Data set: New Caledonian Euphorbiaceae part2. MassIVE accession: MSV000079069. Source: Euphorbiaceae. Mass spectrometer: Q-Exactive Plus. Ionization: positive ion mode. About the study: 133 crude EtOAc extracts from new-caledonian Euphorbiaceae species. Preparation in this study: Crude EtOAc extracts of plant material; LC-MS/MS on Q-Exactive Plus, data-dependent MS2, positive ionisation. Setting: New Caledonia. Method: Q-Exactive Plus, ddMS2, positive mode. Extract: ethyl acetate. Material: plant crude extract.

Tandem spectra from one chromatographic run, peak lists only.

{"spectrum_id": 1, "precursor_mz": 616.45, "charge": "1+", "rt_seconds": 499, "peaks": [[616.4485,100],[331.1732,3],[335.2200,1],[332.1770,1],[195.1003,1],[336.1248,1]]}

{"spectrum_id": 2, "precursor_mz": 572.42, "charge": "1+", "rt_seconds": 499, "peaks": [[572.4216,100],[287.1469,3]]}

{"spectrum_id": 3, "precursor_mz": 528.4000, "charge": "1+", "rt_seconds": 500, "peaks": [[528.3956,100],[243.1201,3],[64.6503,2]]}

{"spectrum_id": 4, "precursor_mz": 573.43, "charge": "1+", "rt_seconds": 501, "peaks": [[573.4304,100],[95.0861,1],[110.0716,1],[287.1475,1],[69.0703,1],[81.0702,1]]}

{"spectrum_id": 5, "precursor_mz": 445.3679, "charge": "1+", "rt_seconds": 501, "peaks": [[95.0860,100],[159.1168,77],[109.1015,76],[81.0704,75],[381.3516,72],[69.0705,70],[145.1013,62],[147.1168,58],[161.1325,57],[107.0859,54],[123.1172,51],[57.0706,51],[71.0861,47],[97.1016,46],[133.1013,45],[121.1013,43],[241.1954,40],[64.0884,38],[83.0860,34],[135.1171,34],[85.1015,32],[149.1326,31],[93.0701,31],[111.1171,27],[173.1321,26],[199.1479,26],[227.1797,26],[105.0704,24],[213.1641,23],[163.1114,22],[137.1327,21],[201.1637,21],[119.0855,20],[187.1481,20],[185.1325,19],[177.1274,19]]}

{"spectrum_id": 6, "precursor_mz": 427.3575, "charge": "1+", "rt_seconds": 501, "peaks": [[95.0860,100],[147.1169,80],[109.1015,73],[69.0705,71],[159.1169,69],[381.3518,64],[145.1012,64],[81.0704,62],[107.0859,61],[71.0862,51],[161.1326,48],[57.0706,47],[83.0861,46],[133.1013,46],[123.1170,45],[241.1950,40],[121.1014,40],[135.1169,38],[199.1482,37],[149.1324,34],[97.1016,33],[119.0857,31],[105.0703,29],[93.0704,28],[173.1327,27],[85.1017,27],[187.1482,26],[55.0550,24],[213.1637,24],[409.3458,22],[111.1171,21],[201.1642,21],[227.1792,20],[185.1326,20],[137.1325,17],[131.0857,17]]}

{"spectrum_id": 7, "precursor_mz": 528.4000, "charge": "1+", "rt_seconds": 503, "peaks": [[528.3956,100],[243.1203,2],[89.0602,2]]}

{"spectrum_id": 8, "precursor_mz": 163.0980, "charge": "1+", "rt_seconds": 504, "peaks": [[163.0979,100],[122.0715,93],[54.0346,75],[81.0453,72],[136.0870,35],[95.0608,12],[123.0793,9],[121.0641,9],[113.9640,8],[121.0763,7],[140.0820,6],[146.0712,5],[120.0560,4],[97.0763,4],[107.0857,4],[107.0606,4],[110.0716,3],[82.0531,3],[68.0501,3],[56.0502,3],[121.1013,3],[83.0610,2],[108.0560,2],[72.9378,2],[93.0703,2],[119.0606,2],[80.0374,2],[131.9742,2],[109.0766,1],[82.0488,1],[93.0452,1],[136.0504,1],[98.0716,1],[135.0665,1],[81.0706,1]]}

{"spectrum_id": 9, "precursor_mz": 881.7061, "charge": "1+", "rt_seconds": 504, "peaks": [[881.6953,100],[597.4323,4],[81.0703,1],[598.4341,1]]}

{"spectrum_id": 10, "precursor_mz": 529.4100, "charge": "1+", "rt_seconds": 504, "peaks": [[529.4062,100],[273.1458,1],[89.0602,1],[81.0705,1],[85.0765,1],[107.0859,1]]}

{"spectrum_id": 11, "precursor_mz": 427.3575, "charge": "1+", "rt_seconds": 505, "peaks": [[95.0860,100],[147.1170,96],[381.3517,90],[145.1013,73],[69.0706,70],[159.1169,68],[81.0705,65],[109.1016,61],[161.1326,56],[107.0859,49],[123.1171,48],[57.0707,46],[71.0862,46],[83.0862,43],[135.1170,41],[241.1950,40],[121.1015,39],[133.1014,38],[97.1017,37],[149.1326,34],[173.1326,34],[245.1536,33],[93.0704,33],[199.1483,30],[105.0703,30],[187.1484,28],[119.0859,27],[85.1018,25],[213.1637,24],[201.1640,22],[137.1329,21],[185.1329,20],[191.1068,20],[111.1171,20],[175.1482,20],[193.1223,19]]}

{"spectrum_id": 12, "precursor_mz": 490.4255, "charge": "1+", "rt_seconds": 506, "peaks": [[95.0858,100],[81.0703,83],[109.1013,73],[69.0704,62],[89.0601,61],[67.0548,58],[57.0705,52],[145.1012,46],[135.1169,46],[83.0859,44],[381.3494,26],[85.1017,25],[93.0704,25],[147.1171,22],[71.0863,22],[133.1015,21],[161.1326,21],[107.0857,21],[121.1013,20],[201.1624,18],[149.1322,17],[97.1014,17],[123.1169,16],[193.1213,16],[173.1327,15],[159.1165,13],[55.0549,13],[449.7249,12],[131.0861,12],[105.0694,12],[451.8929,11],[171.1166,11],[91.0547,11],[150.9081,11],[205.0419,10],[273.8227,10]]}

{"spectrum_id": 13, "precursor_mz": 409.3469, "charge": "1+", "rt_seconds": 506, "peaks": [[69.0705,100],[409.3463,85],[95.0860,83],[93.0704,70],[109.1015,65],[107.0859,62],[81.0704,60],[159.1168,59],[145.1012,56],[57.0706,50],[147.1168,50],[83.0860,46],[161.1324,46],[121.1014,45],[391.3365,44],[199.1481,44],[97.1016,42],[133.1012,41],[123.1171,39],[105.0703,38],[293.2267,38],[71.0862,37],[135.1170,32],[119.0857,32],[185.1330,30],[267.2101,29],[55.0549,27],[149.1324,27],[85.1016,26],[269.1897,25],[171.1164,24],[173.1325,24],[157.1011,23],[131.0859,22],[241.1947,22],[381.3522,22]]}

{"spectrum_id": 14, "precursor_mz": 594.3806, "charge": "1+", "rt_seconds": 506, "peaks": [[284.0921,100],[338.1393,75],[594.3779,19],[311.2948,12],[339.1426,7],[285.0959,7],[317.2093,7],[89.0604,4],[312.2976,4],[320.1298,2],[71.0863,2],[81.0707,2],[282.0765,2],[319.2250,2],[57.0707,2],[95.0862,2],[69.0706,1],[85.1019,1],[107.0860,1],[109.1018,1],[306.1112,1]]}

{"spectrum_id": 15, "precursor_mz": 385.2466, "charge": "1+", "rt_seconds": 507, "peaks": [[273.1208,100],[160.9954,79],[102.0126,40],[385.2455,31],[118.9737,6],[274.1230,6],[71.0863,4],[57.0707,4],[64.0067,3],[231.0987,3],[77.0174,2]]}

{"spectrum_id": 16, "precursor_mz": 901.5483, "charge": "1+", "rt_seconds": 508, "peaks": [[545.2185,100],[573.2133,35],[499.2126,21],[529.2236,21],[546.2219,20],[501.2297,17],[527.2083,16],[517.2215,8],[605.2391,7],[574.2180,7],[555.2032,7],[500.2237,5],[69.0706,4],[530.2302,4],[486.2055,4],[311.2941,3],[502.2331,3],[514.2020,3],[623.2501,3],[528.2112,3],[563.2297,3],[518.2318,3],[471.2180,3],[535.2317,3],[473.2005,3],[83.0861,2],[487.2124,2],[491.2075,2],[591.2244,2],[516.2170,2],[561.2151,2],[564.2353,2],[95.0860,2],[97.1014,2],[81.0705,2],[562.2183,2]]}

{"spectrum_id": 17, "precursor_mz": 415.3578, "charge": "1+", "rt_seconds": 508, "peaks": [[81.0705,100],[95.0860,85],[415.3577,61],[397.3468,50],[175.1120,45],[109.1015,41],[83.0861,39],[97.1017,39],[57.0706,38],[107.0860,34],[159.1170,30],[71.0862,30],[69.0706,28],[157.1016,27],[93.0704,26],[135.1171,24],[121.1014,24],[147.1171,22],[149.1328,22],[379.3368,22],[123.1172,21],[64.0576,21],[133.1012,20],[145.1012,20],[173.1323,18],[67.0550,16],[119.0858,16],[105.0703,15],[55.0550,15],[85.1018,15],[163.1120,15],[149.0965,15],[253.1951,14],[111.1171,14],[229.1588,13],[131.0857,13]]}

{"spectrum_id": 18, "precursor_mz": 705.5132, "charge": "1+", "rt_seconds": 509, "peaks": [[705.5105,100],[85.0766,1],[81.0704,1],[89.0603,1],[109.1015,1],[59.0609,1],[67.0549,1],[112.0871,1]]}

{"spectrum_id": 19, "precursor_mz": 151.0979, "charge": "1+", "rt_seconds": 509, "peaks": [[151.0977,100],[111.0794,67],[110.0715,51],[124.0870,17],[109.0764,17],[68.0500,17],[69.0453,14],[134.0712,14],[83.0608,11],[84.0561,6],[82.0657,6],[67.0297,5],[122.0713,5],[97.0765,5],[93.0451,3],[70.0657,3],[95.0606,3],[81.0452,3],[56.0502,3],[85.0763,3],[107.0607,3],[135.0916,3],[109.0641,3],[108.0557,2],[123.0916,2],[95.0857,2],[94.0655,2],[112.0825,2],[59.0609,2],[81.0702,2],[58.0656,2],[93.0701,2],[135.1041,2],[96.0809,1],[123.0809,1],[123.0667,1]]}

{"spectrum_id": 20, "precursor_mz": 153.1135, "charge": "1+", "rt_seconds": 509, "peaks": [[153.1133,100],[112.0872,66],[136.0869,36],[111.0919,26],[110.0715,24],[95.0607,19],[70.0657,18],[85.0765,16],[111.0799,15],[109.0763,9],[68.0501,9],[71.0609,8],[64.0454,7],[97.0764,5],[59.0611,5],[83.0608,5],[122.0713,5],[126.1026,5],[69.0453,4],[135.0916,4],[72.0813,3],[72.0450,3],[58.0657,3],[84.0812,3],[94.0654,3],[56.0500,3],[84.0559,3],[137.1072,2],[111.0553,2],[82.0655,2],[113.1074,2],[96.0810,2],[96.0557,2],[98.0716,2],[124.0870,2],[107.0857,2]]}

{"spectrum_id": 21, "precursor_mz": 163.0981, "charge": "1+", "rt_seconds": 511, "peaks": [[122.0717,100],[163.0981,98],[54.0347,95],[81.0454,69],[136.0872,45],[95.0609,12],[123.0805,7],[121.0642,7],[121.0762,6],[140.0821,6],[82.0532,5],[97.0766,5],[120.0562,5],[107.0861,5],[146.0712,4],[68.0503,4],[64.0877,3],[110.0720,3],[83.0612,3],[113.9640,3],[64.0839,2],[121.1015,2],[80.0375,2],[98.0717,2],[109.0765,2],[93.0704,2],[135.0665,2],[56.0502,2],[107.0609,2],[108.0558,2],[135.1174,2],[105.0454,1],[119.0605,1],[82.0490,1]]}

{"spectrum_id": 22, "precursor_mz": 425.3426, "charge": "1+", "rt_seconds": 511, "peaks": [[95.0861,100],[109.1016,86],[121.1015,65],[107.0860,60],[123.1171,54],[81.0706,54],[69.0706,45],[135.1171,45],[133.1014,34],[137.1326,32],[83.0862,31],[119.0859,31],[147.1172,30],[149.1327,29],[159.1171,28],[93.0703,25],[173.1328,24],[161.1326,24],[425.3386,22],[145.1012,22],[97.1015,19],[175.1487,17],[185.1329,17],[227.1793,17],[287.2009,16],[187.1481,16],[201.1644,16],[67.0550,16],[163.1483,16],[55.0550,15],[111.1173,14],[215.1794,14],[269.2259,14],[57.0707,13],[205.1219,13],[365.3210,13]]}

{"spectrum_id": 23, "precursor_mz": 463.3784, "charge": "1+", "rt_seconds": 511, "peaks": [[139.0755,100],[57.0706,54],[71.0862,45],[127.0756,44],[85.1018,29],[83.0861,27],[69.0705,26],[81.0705,23],[95.0860,22],[89.0603,19],[177.0912,18],[97.1016,17],[125.0600,15],[109.0652,14],[109.1016,14],[123.0807,14],[111.1170,11],[347.3322,10],[417.3707,10],[312.2982,9],[151.0756,9],[107.0860,9],[55.0549,8],[123.1170,7],[149.0598,7],[137.0599,6],[135.1169,6],[140.0788,6],[133.0859,6],[121.1012,6],[93.0704,6],[167.0700,6],[163.0752,6],[67.0548,5],[119.0858,5],[137.0962,5]]}

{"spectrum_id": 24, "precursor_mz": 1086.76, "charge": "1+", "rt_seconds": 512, "peaks": [[1086.7574,100],[1085.7548,87]]}

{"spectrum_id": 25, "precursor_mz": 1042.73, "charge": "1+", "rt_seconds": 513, "peaks": [[1042.7313,100],[1041.7288,93]]}

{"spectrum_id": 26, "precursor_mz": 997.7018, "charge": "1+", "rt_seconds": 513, "peaks": [[997.7017,100]]}

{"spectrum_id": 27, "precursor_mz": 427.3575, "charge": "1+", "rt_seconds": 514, "peaks": [[83.0861,100],[69.0706,43],[55.0550,27],[81.0704,18],[109.1015,16],[57.0706,14],[97.1017,14],[95.0860,10],[121.1015,10],[427.3570,10],[71.0862,9],[107.0858,8],[409.3472,7],[135.1171,6],[147.1175,5],[133.1017,5],[123.1171,5],[161.1329,4],[159.1171,4],[175.1116,4],[149.1325,4],[271.2055,3],[93.0704,3],[157.1016,3],[67.0549,3],[84.0895,3],[163.1484,3],[137.1326,3],[253.1956,3],[119.0859,3],[189.1638,3],[217.1951,2],[153.0912,2],[149.0963,2],[105.0704,2],[177.1646,2]]}

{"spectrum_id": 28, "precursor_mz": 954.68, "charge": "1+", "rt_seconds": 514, "peaks": [[953.6755,100],[954.6785,99]]}

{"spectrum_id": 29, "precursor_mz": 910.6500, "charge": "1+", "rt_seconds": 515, "peaks": [[909.6486,100],[910.6516,99]]}

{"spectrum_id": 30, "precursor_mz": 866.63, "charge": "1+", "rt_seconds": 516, "peaks": [[865.6225,100],[866.6258,96]]}

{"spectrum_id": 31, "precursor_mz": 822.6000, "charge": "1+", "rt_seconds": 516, "peaks": [[822.5971,100],[821.5939,90]]}

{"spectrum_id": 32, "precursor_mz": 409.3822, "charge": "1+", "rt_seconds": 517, "peaks": [[95.0860,100],[109.1015,96],[121.1014,67],[149.1325,65],[135.1169,54],[123.1170,53],[81.0704,47],[191.1794,46],[107.0859,38],[163.1482,37],[137.1326,29],[189.1637,27],[147.1168,25],[161.1325,23],[69.0705,22],[203.1797,22],[83.0861,21],[217.1952,21],[205.1952,19],[93.0703,19],[97.1016,18],[119.0857,16],[133.1013,15],[175.1481,13],[177.1636,10],[67.0549,9],[409.3832,8],[111.1173,7],[57.0708,7],[257.2255,6],[219.2095,6],[105.0704,6],[55.0549,5],[110.1047,4],[231.2105,4],[192.1829,4]]}

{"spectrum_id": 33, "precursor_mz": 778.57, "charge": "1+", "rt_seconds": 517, "peaks": [[777.5688,100],[778.5722,85]]}

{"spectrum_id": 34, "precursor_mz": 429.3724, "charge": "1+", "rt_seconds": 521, "peaks": [[81.0703,100],[95.0859,95],[69.0705,66],[175.1115,65],[429.3716,58],[71.0861,52],[411.3616,51],[57.0706,50],[109.1013,46],[83.0860,45],[159.1166,45],[85.1016,39],[311.2942,36],[97.1015,36],[107.0857,36],[147.1167,34],[135.1168,31],[157.1010,30],[133.1011,30],[121.1011,29],[123.1169,29],[163.1116,26],[393.3513,26],[145.1012,24],[165.0908,23],[93.0701,23],[149.0958,22],[111.1170,22],[173.1323,21],[119.0854,21],[55.0549,18],[161.1322,17],[177.1272,17],[163.1481,17],[149.1324,17],[105.0701,16]]}

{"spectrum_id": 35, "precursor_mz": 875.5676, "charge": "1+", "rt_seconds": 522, "peaks": [[553.2810,100],[503.2443,34],[537.2501,26],[552.2727,21],[479.2444,19],[554.2844,18],[523.2347,13],[521.2552,11],[465.2284,8],[480.2502,8],[565.2427,7],[579.2596,7],[493.2608,7],[538.2531,7],[504.2482,6],[524.2394,5],[491.2043,5],[551.2648,5],[597.2676,4],[89.0603,3],[494.2654,3],[311.2950,3],[63.9164,3],[477.2638,3],[522.2579,2],[535.2689,2],[69.0705,2],[83.0860,2],[596.2609,2],[566.2463,1],[580.2650,1],[71.0862,1],[63.9127,1],[466.2334,1],[492.2130,1],[505.2259,1]]}

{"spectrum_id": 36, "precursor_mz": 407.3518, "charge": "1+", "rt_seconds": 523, "peaks": [[125.0599,100],[99.0444,93],[69.0705,31],[95.0860,30],[81.0704,29],[57.0706,23],[83.0860,22],[109.1016,20],[97.1015,17],[71.0862,17],[85.1014,12],[123.1170,12],[107.0860,11],[55.0550,11],[133.1010,10],[111.1172,10],[175.1122,9],[389.3398,9],[137.0596,9],[135.1171,6],[121.1012,6],[147.1170,6],[119.0858,6],[89.0602,6],[149.1326,5],[113.0599,5],[371.3309,5],[145.1012,5],[161.1326,5],[141.0547,5],[123.0807,5],[139.0754,5],[151.1122,5],[165.0911,5],[163.1114,4],[161.0961,4]]}

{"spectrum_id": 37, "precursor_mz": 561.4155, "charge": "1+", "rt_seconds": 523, "peaks": [[177.0544,100],[145.0282,41],[95.0860,5],[178.0578,5],[81.0703,4],[117.0338,3],[194.0575,2],[69.0705,2],[67.0548,2]]}

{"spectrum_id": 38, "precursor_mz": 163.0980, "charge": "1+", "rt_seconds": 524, "peaks": [[163.0979,100],[122.0716,92],[54.0346,81],[81.0453,61],[136.0871,44],[95.0609,12],[121.0642,8],[121.0764,6],[123.0805,6],[146.0716,6],[97.0765,5],[140.0820,5],[113.9639,5],[82.0531,4],[120.0560,3],[68.0501,3],[107.0608,3],[83.0608,3],[107.0858,3],[56.0502,3],[80.0375,3],[110.0717,2],[98.0718,2],[108.0561,2],[109.0764,2],[137.0905,2],[135.0663,2],[55.0379,2],[119.0606,2],[93.0452,1],[80.0501,1],[93.0703,1],[123.0919,1],[105.0449,1],[82.0486,1],[123.0665,1]]}

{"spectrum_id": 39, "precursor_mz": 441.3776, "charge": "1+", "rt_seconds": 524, "peaks": [[109.1024,100],[95.0867,88],[121.1024,60],[97.1025,52],[107.0867,48],[135.1179,44],[81.0711,37],[69.0711,33],[123.1180,33],[55.0554,32],[149.1338,31],[137.1336,26],[83.0868,24],[133.1023,23],[93.0710,19],[147.1179,19],[161.1340,16],[167.1083,16],[205.1968,16],[119.0868,15],[231.2128,15],[111.1180,14],[175.1489,14],[163.1493,13],[203.1806,11],[181.1238,11],[189.1654,11],[245.2281,10],[67.0553,9],[57.0710,9],[217.1969,9],[153.0923,9],[193.1238,8],[207.1389,7],[177.1653,7],[105.0709,7]]}

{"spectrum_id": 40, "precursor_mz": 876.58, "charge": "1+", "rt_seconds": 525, "peaks": [[553.2797,100],[554.2833,47],[503.2436,23],[552.2716,20],[537.2485,18],[479.2434,16],[480.2478,12],[311.2940,12],[504.2466,12],[89.0600,11],[521.2538,10],[523.2322,9],[538.2534,9],[465.2283,7],[524.2379,7],[522.2582,6],[555.2859,5],[493.2611,5],[494.2634,5],[565.2434,5],[579.2601,4],[71.0861,4],[491.2074,4],[551.2660,3],[69.0704,3],[597.2682,3],[580.2650,3],[466.2310,3],[481.2548,3],[85.1015,2],[492.2062,2],[87.0445,2],[566.2459,2],[133.0860,2],[477.2632,2],[525.2405,2]]}
